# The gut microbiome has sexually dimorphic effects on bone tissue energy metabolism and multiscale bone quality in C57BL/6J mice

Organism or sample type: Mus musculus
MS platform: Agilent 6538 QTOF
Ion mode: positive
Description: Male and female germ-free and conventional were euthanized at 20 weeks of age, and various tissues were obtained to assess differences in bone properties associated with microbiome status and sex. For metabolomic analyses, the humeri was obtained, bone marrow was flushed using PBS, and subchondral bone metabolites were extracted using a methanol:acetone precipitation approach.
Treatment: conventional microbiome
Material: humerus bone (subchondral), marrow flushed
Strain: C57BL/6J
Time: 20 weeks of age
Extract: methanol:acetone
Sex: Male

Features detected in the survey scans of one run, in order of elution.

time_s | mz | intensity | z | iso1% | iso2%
606 | 220.875 | 1.2e3 | - | - | -
608 | 116.106 | 1.2e3 | - | - | -
608 | 1221.973 | 1.1e3 | - | - | -
608 | 245.095 | 1.1e3 | - | - | -
609 | 124.152 | 3.7e3 | - | - | -
610 | 158.066 | 1.1e3 | - | - | -
612 | 102.127 | 3.1e3 | - | - | -
612 | 241.877 | 1.9e3 | - | - | -
612 | 110.956 | 1.8e3 | - | - | -
612 | 437.183 | 1.6e3 | - | - | -
612 | 285.276 | 1.4e3 | - | - | -
612 | 124.241 | 1.1e3 | - | - | -
613 | 226.948 | 2.9e3 | - | - | -
613 | 134.891 | 1.2e3 | - | - | -
616 | 220.860 | 1.2e3 | - | - | -
617 | 243.936 | 1.7e3 | - | - | -
617 | 141.933 | 1.4e3 | - | - | -
619 | 126.997 | 2.3e3 | - | - | -
619 | 172.861 | 1.8e3 | - | - | -
619 | 175.118 | 1.5e3 | - | - | -
619 | 285.271 | 1.2e3 | - | - | -
620 | 175.915 | 1.5e3 | - | - | -
620 | 179.904 | 1.2e3 | - | - | -
620 | 132.099 | 1.1e3 | - | - | -
620 | 138.961 | 1.0e3 | - | - | -
621 | 245.095 | 1.3e3 | - | - | -
621 | 133.964 | 1.1e3 | - | - | -
623 | 113.935 | 2.2e3 | - | - | -
623 | 158.972 | 1.1e3 | - | - | -
623 | 122.141 | 9.9e2 | - | - | -
623 | 318.871 | 8.7e2 | - | - | -
624 | 231.900 | 3.0e3 | - | - | -
624 | 139.100 | 2.2e3 | - | - | -
624 | 102.937 | 1.6e3 | - | - | -
625 | 116.947 | 1.3e3 | - | - | -
625 | 226.158 | 1.1e3 | - | - | -
627 | 305.148 | 1.8e3 | - | - | -
627 | 1259.930 | 1.7e3 | - | - | -
628 | 132.063 | 1.1e3 | - | - | -
628 | 193.159 | 1.0e3 | - | - | -
629 | 305.154 | 1.9e3 | - | - | -
631 | 301.134 | 1.6e3 | - | - | -
631 | 139.117 | 1.3e3 | - | - | -
631 | 214.838 | 1.1e3 | - | - | -
631 | 198.121 | 9.7e2 | - | - | -
632 | 217.103 | 3.5e3 | - | - | -
632 | 102.127 | 3.2e3 | - | - | -
632 | 197.891 | 1.2e3 | - | - | -
634 | 102.007 | 8.7e2 | - | - | -
635 | 125.960 | 1.5e3 | - | - | -
636 | 353.256 | 1.2e3 | - | - | -
638 | 217.097 | 4.5e3 | - | - | -
638 | 555.798 | 1.3e3 | - | - | -
638 | 179.904 | 9.9e2 | - | - | -
639 | 120.968 | 3.3e3 | - | - | -
639 | 353.263 | 1.2e3 | - | - | -
640 | 172.861 | 1.5e3 | - | - | -
640 | 114.088 | 1.5e3 | - | - | -
640 | 245.095 | 1.5e3 | - | - | -
640 | 144.990 | 1.2e3 | - | - | -
640 | 109.073 | 1.2e3 | - | - | -
642 | 226.152 | 1.5e3 | - | - | -
643 | 231.905 | 3.2e3 | - | - | -
643 | 318.871 | 1.1e3 | - | - | -
643 | 161.101 | 1.0e3 | - | - | -
644 | 118.907 | 2.4e3 | - | - | -
644 | 139.121 | 1.3e3 | - | - | -
644 | 131.959 | 1.1e3 | - | - | -
646 | 212.140 | 2.5e3 | - | - | -
646 | 213.886 | 1.9e3 | - | - | -
646 | 172.856 | 1.8e3 | - | - | -
646 | 200.852 | 1.6e3 | - | - | -
646 | 566.805 | 1.2e3 | - | - | -
650 | 285.271 | 1.5e3 | - | - | -
650 | 437.190 | 1.5e3 | - | - | -
651 | 214.838 | 1.5e3 | - | - | -
651 | 164.925 | 1.3e3 | - | - | -
651 | 102.007 | 8.6e2 | - | - | -
653 | 111.940 | 2.9e3 | - | - | -
653 | 437.183 | 1.6e3 | - | - | -
653 | 126.089 | 1.3e3 | - | - | -
653 | 112.976 | 9.5e2 | - | - | -
654 | 217.103 | 4.2e3 | - | - | -
654 | 578.063 | 1.8e3 | - | - | -
654 | 124.160 | 1.2e3 | - | - | -
655 | 137.106 | 3.9e3 | - | - | -
657 | 217.097 | 3.6e3 | - | - | -
657 | 141.957 | 2.5e3 | - | - | -
657 | 240.839 | 1.7e3 | - | - | -
657 | 172.861 | 1.3e3 | - | - | -
658 | 243.936 | 1.4e3 | - | - | -
658 | 174.874 | 9.5e2 | - | - | -
659 | 305.154 | 1.9e3 | - | - | -
659 | 157.886 | 1.5e3 | - | - | -
659 | 220.932 | 1.3e3 | - | - | -
659 | 109.073 | 1.2e3 | - | - | -
659 | 141.933 | 1.2e3 | - | - | -
661 | 137.102 | 4.0e3 | - | - | -
661 | 102.127 | 2.0e3 | - | - | -
661 | 140.915 | 1.8e3 | - | - | -
661 | 105.940 | 1.5e3 | - | - | -
662 | 158.959 | 2.0e3 | - | - | -
662 | 158.972 | 1.4e3 | - | - | -
664 | 200.852 | 1.7e3 | - | - | -
665 | 124.148 | 3.1e3 | - | - | -
665 | 126.961 | 2.8e3 | - | - | -
665 | 161.977 | 1.8e3 | - | - | -
665 | 265.881 | 8.5e2 | - | - | -
666 | 229.085 | 2.3e3 | - | - | -
666 | 215.083 | 1.0e3 | - | - | -
668 | 136.927 | 6.3e3 | - | - | -
668 | 185.095 | 3.4e3 | - | - | -
668 | 141.953 | 3.2e3 | - | - | -
668 | 245.095 | 1.3e3 | - | - | -
668 | 124.299 | 8.4e2 | - | - | -
669 | 305.148 | 1.5e3 | - | - | -
670 | 126.023 | 1.5e3 | - | - | -
670 | 324.886 | 1.1e3 | - | - | -
672 | 172.856 | 1.3e3 | - | - | -
673 | 143.995 | 2.7e3 | - | - | -
673 | 139.104 | 2.1e3 | - | - | -
673 | 125.960 | 1.4e3 | - | - | -
673 | 120.078 | 1.4e3 | - | - | -
674 | 102.127 | 2.2e3 | - | - | -
674 | 213.881 | 2.0e3 | - | - | -
674 | 220.875 | 1.0e3 | - | - | -
676 | 139.100 | 1.9e3 | - | - | -
676 | 241.877 | 1.9e3 | - | - | -
676 | 124.986 | 1.2e3 | - | - | -
677 | 256.902 | 1.6e3 | - | - | -
677 | 106.062 | 1.1e3 | - | - | -
677 | 282.902 | 1.0e3 | - | - | -
677 | 289.119 | 8.4e2 | - | - | -
679 | 143.991 | 3.3e3 | - | - | -
679 | 120.968 | 3.0e3 | - | - | -
679 | 193.991 | 1.3e3 | - | - | -
680 | 610.833 | 1.8e3 | - | - | -
680 | 437.183 | 1.7e3 | - | - | -
680 | 221.874 | 1.3e3 | - | - | -
680 | 102.088 | 7.8e2 | - | - | -
681 | 213.886 | 1.9e3 | - | - | -
681 | 110.970 | 1.6e3 | - | - | -
681 | 132.063 | 1.2e3 | - | - | -
681 | 197.891 | 1.2e3 | - | - | -
683 | 323.221 | 1.1e3 | - | - | -
684 | 217.097 | 4.6e3 | - | - | -
684 | 126.089 | 1.2e3 | - | - | -
684 | 158.972 | 1.2e3 | - | - | -
685 | 295.188 | 1.4e3 | - | - | -
685 | 157.886 | 1.3e3 | - | - | -
685 | 381.291 | 1.2e3 | - | - | -
685 | 141.933 | 1.2e3 | - | - | -
688 | 111.940 | 2.9e3 | - | - | -
688 | 161.101 | 1.3e3 | - | - | -
688 | 324.886 | 1.2e3 | - | - | -
689 | 113.935 | 2.1e3 | - | - | -
689 | 109.073 | 1.7e3 | - | - | -
689 | 158.946 | 1.5e3 | - | - | -
689 | 318.871 | 8.4e2 | - | - | -
691 | 297.164 | 1.2e3 | - | - | -
691 | 222.895 | 9.6e2 | - | - | -
691 | 240.839 | 9.3e2 | - | - | -
692 | 285.271 | 1.8e3 | - | - | -
692 | 193.159 | 9.6e2 | - | - | -
694 | 179.904 | 1.4e3 | - | - | -
694 | 124.163 | 1.1e3 | - | - | -
694 | 267.113 | 1.0e3 | - | - | -
695 | 633.097 | 1.7e3 | - | - | -
696 | 108.957 | 4.4e3 | - | - | -
696 | 102.123 | 1.8e3 | - | - | -
696 | 220.932 | 1.7e3 | - | - | -
696 | 204.889 | 1.5e3 | - | - | -
698 | 214.915 | 4.3e3 | - | - | -
698 | 140.915 | 1.6e3 | - | - | -
698 | 437.183 | 1.1e3 | - | - | -
699 | 172.856 | 1.2e3 | - | - | -
700 | 184.883 | 4.6e3 | - | - | -
700 | 124.160 | 1.0e3 | - | - | -
702 | 141.953 | 3.0e3 | - | - | -
702 | 226.152 | 1.3e3 | - | - | -
702 | 134.940 | 8.9e2 | - | - | -
702 | 110.056 | 8.0e2 | - | - | -
703 | 128.956 | 1.5e3 | - | - | -
703 | 256.902 | 1.2e3 | - | - | -
704 | 265.881 | 1.3e3 | - | - | -
704 | 139.117 | 1.0e3 | - | - | -
706 | 215.083 | 1.0e3 | - | - | -
706 | 124.225 | 8.4e2 | - | - | -
707 | 126.961 | 2.7e3 | - | - | -
707 | 213.881 | 2.0e3 | - | - | -
707 | 105.940 | 2.0e3 | - | - | -
707 | 164.925 | 1.6e3 | - | - | -
707 | 100.939 | 1.4e3 | - | - | -
707 | 125.960 | 1.2e3 | - | - | -
708 | 1521.950 | 8.4e2 | - | - | -
710 | 114.951 | 2.2e3 | - | - | -
710 | 102.127 | 1.8e3 | - | - | -
711 | 111.943 | 2.4e3 | - | - | -
711 | 437.183 | 1.5e3 | - | - | -
711 | 285.271 | 1.5e3 | - | - | -
